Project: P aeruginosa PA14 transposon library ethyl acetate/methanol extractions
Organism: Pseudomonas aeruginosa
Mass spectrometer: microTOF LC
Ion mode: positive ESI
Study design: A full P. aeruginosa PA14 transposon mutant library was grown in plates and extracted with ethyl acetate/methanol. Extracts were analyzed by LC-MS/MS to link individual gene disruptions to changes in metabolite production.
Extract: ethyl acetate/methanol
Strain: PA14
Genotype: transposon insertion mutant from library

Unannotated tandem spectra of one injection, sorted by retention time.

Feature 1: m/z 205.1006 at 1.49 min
```
91.054 = 19
100.083 = 5
105.066 = 5
115.056 = 24
117.058 = 44
118.067 = 73
119.070 = 20
130.068 = 11
131.067 = 5
132.081 = 33
135.965 = 6
142.065 = 22
143.073 = 52
144.080 = 39
145.078 = 9
146.060 = 100
147.064 = 13
152.044 = 6
155.061 = 16
159.092 = 13
160.074 = 9
170.060 = 12
```

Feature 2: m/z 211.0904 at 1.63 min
```
72.071 = 9
129.047 = 8
142.987 = 6
152.052 = 7
153.036 = 5
158.983 = 7
167.071 = 8
168.070 = 98
169.069 = 9
181.079 = 6
183.093 = 42
184.104 = 7
192.065 = 8
196.064 = 25
197.053 = 5
209.077 = 5
211.088 = 100
```

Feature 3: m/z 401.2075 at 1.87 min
```
72.082 = 10
84.039 = 10
100.039 = 15
112.052 = 10
142.047 = 15
156.084 = 9
159.077 = 100
170.057 = 9
171.116 = 9
173.089 = 18
187.075 = 40
188.075 = 11
205.120 = 14
215.135 = 19
217.088 = 8
241.122 = 11
258.139 = 17
268.158 = 9
300.131 = 12
321.113 = 9
333.055 = 11
335.094 = 9
```

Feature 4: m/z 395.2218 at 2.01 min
```
70.066 = 14
110.072 = 50
155.095 = 61
176.084 = 8
181.094 = 14
208.108 = 11
217.120 = 43
221.107 = 17
229.159 = 8
235.120 = 8
248.117 = 15
249.099 = 25
250.107 = 11
266.124 = 100
267.132 = 12
314.174 = 13
319.195 = 9
322.186 = 9
328.140 = 16
339.203 = 12
345.167 = 12
363.175 = 13
```

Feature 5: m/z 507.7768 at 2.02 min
```
110.073 = 16
155.096 = 13
191.086 = 17
208.113 = 19
215.143 = 16
217.117 = 100
233.138 = 15
237.113 = 18
266.132 = 18
295.149 = 20
296.158 = 26
299.138 = 14
314.170 = 29
315.166 = 24
327.149 = 16
345.169 = 26
346.144 = 18
363.182 = 19
445.221 = 14
474.212 = 20
475.210 = 13
491.243 = 13
```

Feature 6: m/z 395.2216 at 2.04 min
```
70.066 = 29
110.072 = 100
120.078 = 11
155.094 = 89
181.095 = 9
182.136 = 8
183.147 = 9
208.112 = 16
209.096 = 9
217.121 = 38
218.121 = 9
221.108 = 8
235.125 = 14
249.099 = 35
252.153 = 14
266.124 = 87
267.127 = 9
314.171 = 12
321.182 = 10
339.208 = 8
363.176 = 8
364.178 = 11
```

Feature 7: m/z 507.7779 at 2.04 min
```
110.070 = 24
155.093 = 15
166.059 = 13
181.094 = 19
191.081 = 17
208.107 = 16
209.094 = 13
215.139 = 17
217.119 = 100
220.122 = 16
235.124 = 32
237.119 = 30
246.127 = 20
249.097 = 17
266.123 = 44
314.170 = 98
345.173 = 39
346.150 = 38
363.185 = 26
364.178 = 14
474.211 = 23
475.216 = 14
```

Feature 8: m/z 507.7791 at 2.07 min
```
70.066 = 12
110.074 = 21
155.094 = 17
191.083 = 25
208.109 = 15
217.120 = 100
218.123 = 17
235.121 = 25
237.118 = 15
266.126 = 44
300.144 = 14
314.173 = 91
315.174 = 11
328.181 = 17
328.694 = 15
345.172 = 32
346.158 = 24
363.178 = 41
446.215 = 12
473.226 = 20
474.212 = 35
491.236 = 16
```

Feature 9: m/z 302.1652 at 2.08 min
```
70.068 = 52
72.085 = 29
84.047 = 13
98.063 = 16
107.055 = 19
130.056 = 35
136.077 = 81
137.071 = 20
147.078 = 56
151.094 = 13
164.086 = 15
169.134 = 73
197.131 = 68
198.137 = 20
201.109 = 14
227.103 = 49
233.130 = 100
234.132 = 24
241.112 = 17
244.128 = 42
261.122 = 19
273.118 = 14
```

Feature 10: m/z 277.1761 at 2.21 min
```
70.067 = 100
84.046 = 50
86.096 = 73
98.059 = 25
99.059 = 13
100.079 = 17
115.085 = 12
126.056 = 17
130.053 = 37
137.074 = 36
147.077 = 19
151.123 = 14
169.135 = 89
181.134 = 15
183.148 = 94
184.155 = 22
195.137 = 12
197.127 = 16
211.145 = 99
227.102 = 38
244.128 = 36
264.210 = 13
```

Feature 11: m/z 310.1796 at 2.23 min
```
70.070 = 12
104.053 = 12
110.077 = 27
120.085 = 29
130.085 = 25
147.110 = 26
156.110 = 12
180.025 = 15
182.075 = 16
188.145 = 12
193.047 = 13
199.152 = 12
201.099 = 10
217.134 = 35
229.092 = 16
242.119 = 13
244.166 = 100
245.142 = 22
248.120 = 16
267.125 = 10
288.129 = 11
296.147 = 11
```

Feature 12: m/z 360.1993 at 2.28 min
```
70.067 = 10
71.069 = 2
98.060 = 1
104.055 = 11
155.077 = 1
169.041 = 1
169.092 = 1
181.094 = 5
183.149 = 6
201.107 = 3
211.142 = 2
213.131 = 1
217.137 = 2
229.156 = 100
230.157 = 8
231.167 = 2
239.137 = 2
263.146 = 2
312.192 = 1
313.187 = 1
313.348 = 1
```

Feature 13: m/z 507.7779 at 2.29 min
```
110.069 = 24
155.089 = 15
208.109 = 23
209.089 = 15
217.119 = 100
235.118 = 18
237.116 = 16
246.122 = 14
249.100 = 19
266.127 = 47
302.167 = 23
314.172 = 80
315.175 = 16
322.179 = 14
328.181 = 31
337.186 = 15
345.165 = 28
363.184 = 41
364.180 = 16
473.230 = 18
474.211 = 25
491.237 = 17
```

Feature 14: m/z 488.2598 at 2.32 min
```
86.103 = 15
91.057 = 13
120.085 = 17
121.086 = 12
136.076 = 12
147.077 = 20
148.085 = 10
183.151 = 15
195.111 = 17
211.142 = 20
217.132 = 76
218.135 = 11
226.149 = 14
227.102 = 32
229.156 = 13
233.128 = 26
244.129 = 100
245.130 = 28
261.128 = 25
341.183 = 69
342.183 = 18
374.199 = 15
```

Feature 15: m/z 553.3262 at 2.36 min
```
70.069 = 7
183.150 = 14
184.117 = 9
211.144 = 34
212.102 = 27
213.093 = 26
229.156 = 69
230.117 = 100
231.113 = 16
244.130 = 64
245.116 = 27
246.116 = 8
264.123 = 7
267.134 = 8
308.166 = 10
309.147 = 17
325.192 = 20
329.185 = 10
343.200 = 12
440.249 = 15
441.250 = 10
553.326 = 7
```

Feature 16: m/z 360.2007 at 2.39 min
```
86.094 = 25
93.051 = 9
98.060 = 9
113.107 = 9
120.080 = 11
121.086 = 8
130.084 = 9
155.093 = 8
166.096 = 12
201.125 = 30
211.101 = 9
212.103 = 21
213.119 = 9
217.135 = 17
218.139 = 9
229.155 = 100
230.153 = 18
232.102 = 7
238.133 = 15
247.131 = 13
262.892 = 8
263.140 = 15
```

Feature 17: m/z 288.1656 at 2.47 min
```
70.067 = 10
86.096 = 10
95.047 = 10
110.072 = 100
113.901 = 10
116.071 = 29
147.063 = 14
150.078 = 10
167.080 = 16
178.135 = 29
181.981 = 11
201.127 = 14
202.080 = 13
206.055 = 14
206.129 = 17
212.103 = 22
223.160 = 37
224.157 = 21
225.967 = 10
251.149 = 33
252.106 = 12
253.217 = 14
```

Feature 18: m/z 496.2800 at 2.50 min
```
70.068 = 28
155.112 = 11
169.058 = 18
178.124 = 13
183.075 = 25
183.151 = 97
197.170 = 11
199.143 = 13
211.145 = 26
212.158 = 17
217.117 = 12
231.171 = 15
234.049 = 11
266.114 = 100
285.765 = 14
299.139 = 11
302.167 = 12
312.203 = 15
334.104 = 13
351.206 = 75
352.203 = 18
359.695 = 11
```

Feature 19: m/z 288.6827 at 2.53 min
```
70.066 = 34
83.061 = 23
84.087 = 6
95.060 = 9
110.073 = 73
116.071 = 8
118.082 = 7
120.085 = 7
121.093 = 7
130.063 = 7
161.107 = 9
172.077 = 7
175.125 = 7
178.135 = 77
179.137 = 6
187.116 = 6
193.136 = 11
223.158 = 100
224.151 = 7
239.127 = 9
251.150 = 16
266.075 = 7
```

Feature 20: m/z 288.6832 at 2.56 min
```
70.067 = 10
83.058 = 5
84.045 = 5
86.099 = 12
95.060 = 28
107.049 = 6
110.073 = 100
111.103 = 5
116.072 = 29
117.079 = 5
133.060 = 5
138.069 = 5
149.111 = 5
178.136 = 58
179.137 = 13
193.127 = 5
206.132 = 13
223.156 = 97
224.161 = 10
235.152 = 5
251.071 = 5
251.152 = 27
```

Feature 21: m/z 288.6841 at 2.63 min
```
70.066 = 17
72.082 = 3
83.061 = 12
84.066 = 3
86.097 = 7
95.061 = 9
110.073 = 100
111.077 = 13
116.072 = 22
141.103 = 4
156.102 = 4
166.063 = 5
178.136 = 84
179.139 = 16
181.105 = 4
188.242 = 5
206.128 = 7
207.137 = 4
223.156 = 96
224.157 = 6
251.153 = 21
253.085 = 3
```

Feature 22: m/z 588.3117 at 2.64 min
```
70.070 = 11
87.099 = 7
183.149 = 15
199.108 = 76
200.107 = 19
211.142 = 14
215.139 = 8
217.134 = 44
227.102 = 80
229.137 = 14
235.156 = 9
244.132 = 8
245.122 = 15
247.129 = 13
263.150 = 13
264.153 = 9
326.193 = 11
343.190 = 8
344.182 = 100
345.186 = 32
378.182 = 9
491.256 = 8
```

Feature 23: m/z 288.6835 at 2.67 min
```
70.067 = 14
86.097 = 21
93.045 = 8
110.072 = 100
111.075 = 8
116.075 = 11
117.071 = 9
122.083 = 8
141.111 = 8
149.103 = 12
154.102 = 8
175.057 = 14
178.133 = 45
179.139 = 6
188.067 = 8
190.135 = 9
223.154 = 52
231.122 = 8
233.142 = 9
251.147 = 12
256.135 = 6
274.045 = 8
```

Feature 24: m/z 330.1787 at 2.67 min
```
70.068 = 29
72.081 = 24
84.043 = 24
102.055 = 19
120.083 = 52
139.089 = 14
141.101 = 38
152.097 = 10
164.069 = 8
169.098 = 100
170.109 = 9
183.113 = 36
199.116 = 25
217.134 = 50
227.102 = 27
229.119 = 10
245.131 = 27
266.150 = 10
270.163 = 39
298.152 = 52
299.150 = 15
316.172 = 18
```

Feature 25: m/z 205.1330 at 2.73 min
```
92.051 = 10
103.057 = 13
117.072 = 11
118.066 = 11
123.015 = 10
130.069 = 30
131.067 = 14
143.071 = 10
144.047 = 9
145.052 = 10
158.062 = 10
159.071 = 100
160.075 = 24
162.057 = 39
172.076 = 70
173.086 = 21
175.063 = 45
176.075 = 20
186.092 = 11
```

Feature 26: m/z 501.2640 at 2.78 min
```
155.081 = 38
165.108 = 9
183.088 = 13
183.150 = 31
184.079 = 15
204.141 = 12
213.088 = 28
214.093 = 14
217.132 = 12
230.113 = 100
231.122 = 26
233.131 = 30
245.127 = 16
247.137 = 9
261.133 = 18
324.136 = 9
337.227 = 19
363.172 = 12
365.218 = 11
408.199 = 13
471.183 = 9
484.281 = 9
```

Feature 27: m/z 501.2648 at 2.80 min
```
70.068 = 7
120.084 = 8
133.061 = 8
136.080 = 14
155.082 = 28
183.148 = 27
184.080 = 7
204.140 = 13
213.088 = 26
217.133 = 18
230.115 = 100
233.132 = 24
240.171 = 8
245.137 = 8
252.137 = 11
261.122 = 14
301.187 = 8
337.225 = 33
338.231 = 8
365.222 = 8
408.189 = 6
484.288 = 6
```

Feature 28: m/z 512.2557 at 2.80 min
```
70.069 = 18
119.051 = 13
120.085 = 13
136.079 = 47
155.085 = 15
183.154 = 17
213.116 = 13
217.133 = 100
218.135 = 24
229.159 = 27
230.114 = 16
233.130 = 27
245.127 = 27
261.129 = 32
292.125 = 14
308.664 = 19
359.208 = 25
384.204 = 17
387.198 = 18
405.207 = 23
501.278 = 16
502.268 = 29
```

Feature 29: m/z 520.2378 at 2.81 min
```
271.120 = 27
272.129 = 19
310.167 = 16
338.159 = 25
372.677 = 18
373.179 = 16
391.677 = 53
392.182 = 28
394.201 = 49
394.694 = 30
395.201 = 17
422.214 = 21
430.203 = 14
439.204 = 18
440.210 = 17
462.707 = 17
463.212 = 16
475.728 = 100
476.234 = 38
502.415 = 14
511.715 = 15
512.234 = 14
```

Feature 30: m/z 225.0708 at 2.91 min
```
115.999 = 4
128.049 = 4
130.016 = 6
150.038 = 4
152.053 = 14
153.048 = 6
153.975 = 3
168.069 = 3
170.050 = 4
171.054 = 7
176.985 = 5
178.871 = 2
179.061 = 100
180.063 = 12
181.075 = 8
197.070 = 10
202.993 = 2
207.057 = 36
208.061 = 12
212.055 = 3
222.112 = 4
225.067 = 13
```

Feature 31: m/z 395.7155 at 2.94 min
```
70.064 = 21
91.054 = 12
114.051 = 12
120.082 = 20
126.066 = 17
127.084 = 20
136.077 = 97
152.075 = 15
155.084 = 20
183.124 = 13
185.106 = 12
217.136 = 59
229.159 = 38
233.125 = 57
245.128 = 100
246.136 = 12
248.130 = 13
261.125 = 91
262.127 = 14
286.184 = 15
290.157 = 21
357.690 = 13
```

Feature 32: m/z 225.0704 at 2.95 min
```
84.965 = 3
90.948 = 4
109.014 = 2
120.050 = 3
150.093 = 5
152.054 = 5
153.039 = 4
154.070 = 2
171.057 = 6
179.059 = 100
180.062 = 13
181.077 = 6
182.094 = 3
184.971 = 4
196.087 = 3
197.083 = 2
207.057 = 46
207.231 = 2
208.058 = 7
```

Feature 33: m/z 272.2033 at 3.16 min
```
102.095 = 10
113.086 = 6
151.047 = 9
159.072 = 14
162.051 = 7
172.074 = 27
184.076 = 15
185.080 = 13
186.087 = 10
212.018 = 7
214.136 = 8
256.166 = 11
258.159 = 6
270.191 = 19
272.199 = 100
```

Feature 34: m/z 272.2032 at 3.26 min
```
132.076 = 5
146.060 = 5
155.013 = 4
159.068 = 48
160.066 = 5
168.081 = 5
172.076 = 23
173.079 = 11
176.070 = 6
184.076 = 40
185.086 = 6
186.091 = 5
196.078 = 7
197.160 = 4
198.092 = 9
205.014 = 6
207.054 = 5
214.091 = 5
238.880 = 5
256.145 = 5
270.186 = 19
272.204 = 100
```

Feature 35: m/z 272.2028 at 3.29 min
```
146.057 = 5
147.071 = 5
159.068 = 38
160.068 = 6
161.079 = 5
168.127 = 6
171.057 = 9
172.084 = 5
173.081 = 8
175.063 = 6
177.070 = 4
184.074 = 36
185.093 = 9
187.089 = 6
188.067 = 5
199.107 = 5
206.047 = 7
214.121 = 10
215.120 = 5
217.943 = 5
270.188 = 34
272.204 = 100
```

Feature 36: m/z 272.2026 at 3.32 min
```
69.902 = 8
77.046 = 9
143.071 = 10
145.045 = 9
159.067 = 71
160.075 = 22
161.071 = 8
163.059 = 9
172.074 = 21
175.065 = 8
183.955 = 8
184.074 = 20
185.081 = 30
186.053 = 7
198.092 = 10
199.107 = 6
200.115 = 7
201.959 = 8
203.029 = 7
237.041 = 6
270.182 = 46
272.205 = 100
```

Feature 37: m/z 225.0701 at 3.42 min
```
128.052 = 2
130.040 = 1
152.051 = 8
153.045 = 4
170.060 = 3
171.057 = 2
179.061 = 100
180.063 = 9
197.072 = 5
198.076 = 1
207.057 = 28
208.059 = 6
```

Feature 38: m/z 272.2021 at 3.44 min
```
145.052 = 4
159.066 = 18
160.076 = 4
162.051 = 3
164.928 = 4
167.088 = 3
168.078 = 10
172.075 = 10
173.084 = 5
175.058 = 7
179.060 = 4
184.076 = 15
185.080 = 5
186.088 = 5
187.054 = 2
196.069 = 3
198.090 = 3
199.107 = 3
232.938 = 2
247.047 = 2
270.186 = 19
272.202 = 100
```

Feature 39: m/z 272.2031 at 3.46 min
```
81.069 = 5
126.066 = 4
130.069 = 7
132.050 = 4
146.052 = 5
156.031 = 4
158.056 = 10
159.070 = 35
167.063 = 5
168.086 = 5
171.008 = 5
172.077 = 15
173.081 = 10
175.062 = 11
184.076 = 42
185.082 = 19
187.089 = 5
224.064 = 5
241.984 = 4
257.146 = 3
270.189 = 25
272.201 = 100
```

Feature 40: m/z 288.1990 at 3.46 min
```
139.112 = 10
158.059 = 19
159.068 = 42
162.051 = 24
172.074 = 20
174.074 = 8
175.064 = 25
183.080 = 12
184.077 = 26
185.088 = 18
186.063 = 13
188.081 = 16
198.094 = 22
199.098 = 9
226.152 = 9
240.954 = 10
268.168 = 9
270.181 = 29
271.188 = 10
272.170 = 12
286.181 = 48
288.195 = 100
```

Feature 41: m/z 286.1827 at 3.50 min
```
115.054 = 12
145.053 = 10
158.060 = 18
159.069 = 36
161.087 = 9
162.055 = 9
169.137 = 10
172.081 = 27
175.063 = 31
184.077 = 22
185.085 = 10
188.145 = 9
198.089 = 35
199.093 = 12
202.090 = 9
208.111 = 8
210.086 = 9
226.130 = 16
268.172 = 17
270.188 = 25
271.193 = 10
286.180 = 100
```

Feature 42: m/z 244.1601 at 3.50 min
```
86.067 = 12
93.069 = 11
105.073 = 13
118.068 = 12
122.119 = 12
146.065 = 23
147.071 = 16
157.075 = 10
158.068 = 19
159.065 = 100
160.069 = 16
163.906 = 18
172.076 = 42
173.081 = 12
174.054 = 11
175.061 = 22
183.074 = 12
186.064 = 10
198.101 = 12
200.070 = 13
242.148 = 22
```

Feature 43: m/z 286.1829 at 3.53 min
```
93.069 = 21
146.068 = 44
159.071 = 100
160.070 = 35
161.047 = 23
172.081 = 34
173.081 = 26
174.053 = 23
175.065 = 61
184.076 = 31
185.070 = 38
186.084 = 46
188.073 = 26
197.079 = 24
198.094 = 85
224.122 = 22
227.128 = 22
258.159 = 21
268.162 = 31
270.189 = 93
284.204 = 34
286.182 = 83
```

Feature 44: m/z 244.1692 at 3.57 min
```
101.947 = 4
137.044 = 4
146.060 = 6
147.063 = 4
155.116 = 6
158.071 = 5
159.069 = 40
160.065 = 6
168.070 = 5
172.077 = 9
173.084 = 11
175.061 = 13
176.062 = 6
177.070 = 7
184.074 = 16
185.081 = 9
186.096 = 9
187.080 = 6
212.102 = 3
214.130 = 4
242.148 = 5
244.170 = 100
```

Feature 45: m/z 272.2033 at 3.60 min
```
114.972 = 3
146.060 = 3
151.079 = 3
159.068 = 25
160.073 = 4
164.143 = 3
168.078 = 9
170.059 = 3
172.073 = 21
173.080 = 12
175.068 = 9
183.069 = 2
184.077 = 35
185.080 = 15
186.091 = 10
187.098 = 2
198.088 = 3
200.108 = 8
234.038 = 3
239.097 = 3
270.184 = 41
272.202 = 100
```

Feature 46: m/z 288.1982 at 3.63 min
```
144.047 = 7
146.057 = 9
156.079 = 6
159.068 = 37
160.071 = 16
162.053 = 15
172.079 = 16
173.073 = 6
174.064 = 7
175.065 = 38
176.071 = 13
184.076 = 13
186.091 = 10
188.072 = 5
189.082 = 5
198.097 = 23
202.090 = 12
212.102 = 8
270.188 = 38
271.187 = 10
286.184 = 38
288.198 = 100
```

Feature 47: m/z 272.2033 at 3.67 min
```
130.069 = 2
158.063 = 1
159.069 = 42
160.069 = 5
168.086 = 2
172.075 = 13
173.077 = 3
175.063 = 4
177.070 = 2
183.059 = 2
184.075 = 22
185.085 = 9
186.090 = 8
187.080 = 2
188.071 = 2
190.048 = 2
196.079 = 2
198.097 = 4
200.946 = 2
214.103 = 2
270.188 = 45
272.203 = 100
```

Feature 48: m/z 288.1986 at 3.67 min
```
158.050 = 6
159.069 = 69
160.075 = 9
172.080 = 20
173.085 = 15
175.065 = 12
183.074 = 5
184.075 = 22
185.086 = 5
186.058 = 7
188.071 = 10
196.081 = 5
198.090 = 18
199.093 = 5
199.242 = 5
212.108 = 5
240.140 = 9
270.186 = 20
271.190 = 17
274.014 = 5
286.183 = 51
288.198 = 100
```

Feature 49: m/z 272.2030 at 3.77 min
```
120.043 = 1
130.077 = 1
144.047 = 1
145.053 = 2
146.068 = 1
158.060 = 3
158.934 = 1
159.068 = 30
160.074 = 5
168.080 = 3
172.078 = 27
173.086 = 3
175.062 = 2
183.072 = 3
184.076 = 20
185.084 = 9
186.087 = 7
193.073 = 2
197.088 = 1
198.088 = 2
270.186 = 44
272.202 = 100
```

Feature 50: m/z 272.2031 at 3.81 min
```
118.061 = 1
130.068 = 2
145.055 = 2
159.068 = 31
160.075 = 5
168.080 = 6
170.056 = 2
172.074 = 23
173.082 = 3
175.058 = 7
184.075 = 23
185.083 = 15
186.090 = 6
187.098 = 3
188.077 = 2
198.083 = 4
199.103 = 2
200.098 = 2
227.118 = 2
248.020 = 1
270.187 = 39
272.202 = 100
```

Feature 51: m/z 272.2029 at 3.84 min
```
130.062 = 3
145.052 = 2
146.060 = 1
147.071 = 2
158.060 = 4
159.069 = 24
160.075 = 4
162.059 = 3
172.078 = 18
173.088 = 2
175.063 = 4
184.077 = 22
185.082 = 16
186.091 = 9
187.089 = 1
188.087 = 1
198.090 = 3
200.106 = 2
216.103 = 1
227.156 = 1
270.186 = 35
272.202 = 100
```

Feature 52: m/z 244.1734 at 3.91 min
```
120.043 = 2
129.075 = 1
130.058 = 1
146.063 = 2
147.071 = 1
158.059 = 2
159.069 = 38
160.070 = 4
161.075 = 1
172.075 = 16
173.080 = 4
175.066 = 3
184.075 = 2
185.080 = 1
186.063 = 3
187.065 = 1
188.071 = 1
193.082 = 1
202.136 = 1
203.093 = 1
242.150 = 1
244.172 = 100
```

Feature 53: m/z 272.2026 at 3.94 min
```
130.062 = 1
146.059 = 2
158.059 = 6
159.069 = 35
160.070 = 3
161.078 = 1
162.051 = 2
167.071 = 1
168.083 = 3
172.076 = 20
173.076 = 3
175.062 = 4
184.077 = 20
185.082 = 16
186.092 = 5
188.075 = 2
198.093 = 6
212.110 = 1
214.122 = 4
229.052 = 1
270.185 = 35
272.201 = 100
```

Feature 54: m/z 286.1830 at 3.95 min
```
147.065 = 11
158.061 = 11
159.068 = 52
160.067 = 7
161.078 = 6
162.055 = 21
168.077 = 8
171.068 = 10
172.080 = 10
175.062 = 26
183.069 = 8
184.077 = 32
185.082 = 14
186.085 = 25
188.068 = 11
189.082 = 5
198.091 = 50
199.099 = 10
240.132 = 9
268.164 = 6
284.201 = 21
286.182 = 100
```

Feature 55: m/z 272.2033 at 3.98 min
```
130.065 = 1
145.057 = 1
146.061 = 2
159.069 = 37
160.069 = 5
161.077 = 1
162.059 = 3
167.074 = 1
168.085 = 2
172.074 = 20
173.084 = 4
175.063 = 2
176.062 = 2
184.076 = 25
185.080 = 12
186.088 = 7
188.066 = 2
189.082 = 1
198.084 = 2
202.083 = 1
270.185 = 31
272.201 = 100
```

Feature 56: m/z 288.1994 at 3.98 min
```
147.064 = 4
158.060 = 9
159.070 = 22
162.058 = 3
172.077 = 11
173.082 = 3
174.063 = 4
175.063 = 20
176.070 = 3
183.069 = 4
184.075 = 19
188.072 = 9
189.077 = 3
198.092 = 19
199.097 = 3
202.082 = 3
214.117 = 3
226.120 = 6
240.138 = 3
270.187 = 4
286.182 = 26
288.196 = 100
```

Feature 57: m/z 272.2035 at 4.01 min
```
130.067 = 1
147.071 = 1
158.059 = 4
159.068 = 61
160.072 = 5
161.079 = 2
162.057 = 2
168.082 = 4
169.086 = 1
172.077 = 22
173.083 = 5
175.065 = 4
176.070 = 2
183.070 = 1
184.077 = 40
185.082 = 15
186.090 = 8
188.077 = 1
198.093 = 2
200.079 = 2
270.185 = 33
272.203 = 100
```

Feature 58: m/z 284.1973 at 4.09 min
```
146.062 = 14
156.081 = 11
158.063 = 20
159.069 = 43
160.073 = 9
162.056 = 16
172.078 = 22
173.082 = 10
175.060 = 27
176.074 = 9
183.072 = 30
184.077 = 100
185.082 = 26
186.061 = 25
196.078 = 13
198.094 = 75
199.099 = 12
202.088 = 11
212.110 = 16
226.122 = 15
240.141 = 11
268.179 = 8
```

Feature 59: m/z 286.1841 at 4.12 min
```
146.063 = 9
158.062 = 28
159.070 = 84
160.073 = 12
162.056 = 24
172.075 = 26
173.082 = 7
174.055 = 10
175.064 = 40
176.067 = 7
183.068 = 23
184.077 = 42
186.086 = 18
188.071 = 11
198.092 = 50
199.096 = 10
202.090 = 9
212.102 = 11
226.121 = 8
240.139 = 6
284.199 = 10
286.182 = 100
```

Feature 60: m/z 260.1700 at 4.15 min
```
130.066 = 1
133.053 = 1
146.062 = 8
147.069 = 12
148.073 = 1
162.056 = 1
174.056 = 1
175.065 = 67
176.067 = 7
188.072 = 10
189.077 = 2
202.088 = 1
260.168 = 100
```

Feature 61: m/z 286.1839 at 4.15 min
```
130.070 = 7
147.065 = 5
158.060 = 11
159.069 = 40
160.075 = 5
162.054 = 20
172.078 = 13
173.083 = 5
174.055 = 4
175.062 = 14
176.070 = 9
183.070 = 8
184.076 = 45
185.086 = 6
188.074 = 11
198.091 = 35
199.099 = 18
202.089 = 9
226.125 = 7
254.157 = 5
284.206 = 5
286.183 = 100
```

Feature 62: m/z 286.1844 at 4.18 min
```
146.059 = 8
158.060 = 13
159.069 = 41
160.076 = 7
162.056 = 10
171.068 = 5
172.077 = 15
174.056 = 5
175.062 = 17
176.072 = 5
183.069 = 9
184.075 = 42
185.084 = 10
186.080 = 9
188.072 = 8
198.092 = 53
199.095 = 9
200.076 = 5
212.108 = 8
226.123 = 7
240.138 = 5
286.181 = 100
```

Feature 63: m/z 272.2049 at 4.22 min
```
130.065 = 1
146.061 = 1
147.065 = 1
158.061 = 2
159.069 = 40
160.073 = 4
162.056 = 1
168.082 = 4
169.083 = 1
170.057 = 1
172.077 = 19
173.080 = 5
175.062 = 3
184.077 = 31
185.083 = 16
186.090 = 7
187.093 = 1
198.092 = 3
199.098 = 1
200.103 = 1
270.187 = 35
272.203 = 100
```
